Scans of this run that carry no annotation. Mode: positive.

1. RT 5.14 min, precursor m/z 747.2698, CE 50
**Intense** 616.175, 557.162, 498.149, 497.142
**Moderate** 483.129
**Faint** 482.115, 468.105

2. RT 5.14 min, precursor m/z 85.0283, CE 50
**Intense** 85.028
**Faint** 48.843

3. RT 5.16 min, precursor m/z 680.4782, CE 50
**Intense** 549.639, 96.893, 206.805, 381.118, 183.095

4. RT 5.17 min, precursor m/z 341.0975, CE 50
**Intense** 154.123, 247.922, 95.963, 316.258

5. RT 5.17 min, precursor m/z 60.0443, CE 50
**Intense** 60.044, 43.018
**Faint** 42.034

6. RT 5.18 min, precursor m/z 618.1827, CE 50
**Intense** 501.135, 560.155
**Moderate** 500.150, 163.200, 418.262, 67.899

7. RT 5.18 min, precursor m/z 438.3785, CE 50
**Intense** 89.060, 320.066, 413.024, 160.010, 393.782

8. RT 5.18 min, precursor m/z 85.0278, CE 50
**Intense** 85.028
**Faint** 57.034, 47.587

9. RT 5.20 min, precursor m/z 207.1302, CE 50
**Intense** 88.036, 87.032, 86.032, 207.133

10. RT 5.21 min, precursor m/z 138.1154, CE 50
**Intense** 91.107, 92.110
**Moderate** 91.113, 47.053

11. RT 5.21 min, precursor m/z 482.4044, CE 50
**Intense** 89.060, 179.117, 354.174, 90.996

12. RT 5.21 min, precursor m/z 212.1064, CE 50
**Intense** 58.065, 168.069, 155.076

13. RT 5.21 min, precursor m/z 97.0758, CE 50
**Intense** 97.076
**Moderate** 63.644

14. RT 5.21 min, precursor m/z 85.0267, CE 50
**Intense** 85.028
**Faint** 57.034, 79.215, 77.963

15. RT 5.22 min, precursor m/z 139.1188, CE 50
**Intense** 92.110
**Moderate** 47.053
**Faint** 139.120, 46.064

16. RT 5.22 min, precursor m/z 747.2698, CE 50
**Intense** 616.177, 557.164, 498.151, 497.141
**Moderate** 483.127
**Faint** 616.303, 482.120, 657.212, 495.875

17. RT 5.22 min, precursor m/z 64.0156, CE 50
**Intense** 57.620

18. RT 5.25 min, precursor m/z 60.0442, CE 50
**Intense** 60.044, 43.018
**Faint** 42.034

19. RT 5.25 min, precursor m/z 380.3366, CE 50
**Intense** 73.840, 247.054, 63.504, 73.146, 107.131, 76.609, 53.162, 114.183, 139.550, 76.505, 67.325, 72.924

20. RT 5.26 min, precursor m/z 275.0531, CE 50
**Intense** 94.837, 75.886, 208.619, 220.636, 53.658, 223.127, 58.915, 62.120, 246.610

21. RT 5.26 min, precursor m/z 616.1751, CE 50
**Intense** 616.175, 498.149, 557.162, 497.142
**Moderate** 483.125, 482.118
**Faint** 468.103, 496.133, 467.092, 481.110

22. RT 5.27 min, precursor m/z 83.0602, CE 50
**Intense** 42.034
**Moderate** 83.060

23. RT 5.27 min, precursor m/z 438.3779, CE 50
**Intense** 58.881, 89.060, 407.388, 137.607, 56.457

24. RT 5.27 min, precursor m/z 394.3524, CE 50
**Intense** 89.060, 130.852, 341.197, 88.051, 50.031

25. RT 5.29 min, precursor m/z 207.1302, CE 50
**Intense** 86.032, 87.033, 85.029, 67.052, 135.004, 126.952

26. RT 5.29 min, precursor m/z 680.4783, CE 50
**Intense** 103.881, 451.063, 408.346

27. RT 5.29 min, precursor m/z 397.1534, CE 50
**Intense** 59.243, 201.429, 58.685, 353.973, 339.703, 78.634, 70.274

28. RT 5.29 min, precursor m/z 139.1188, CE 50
**Intense** 92.110
**Moderate** 47.053, 139.123
**Faint** 74.087

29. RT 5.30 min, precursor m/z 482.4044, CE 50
**Intense** 89.060, 55.657, 82.756, 126.124, 75.101

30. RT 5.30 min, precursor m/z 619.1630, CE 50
**Intense** 619.167, 501.140, 560.151
**Moderate** 145.138, 72.934

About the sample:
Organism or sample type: Homo sapiens (uninfected)
Instrument: Thermo Orbitrap Exploris 240
Time: 12 h
Treatment: vehicle (DMSO)
Health: uninfected
Material: red blood cells
This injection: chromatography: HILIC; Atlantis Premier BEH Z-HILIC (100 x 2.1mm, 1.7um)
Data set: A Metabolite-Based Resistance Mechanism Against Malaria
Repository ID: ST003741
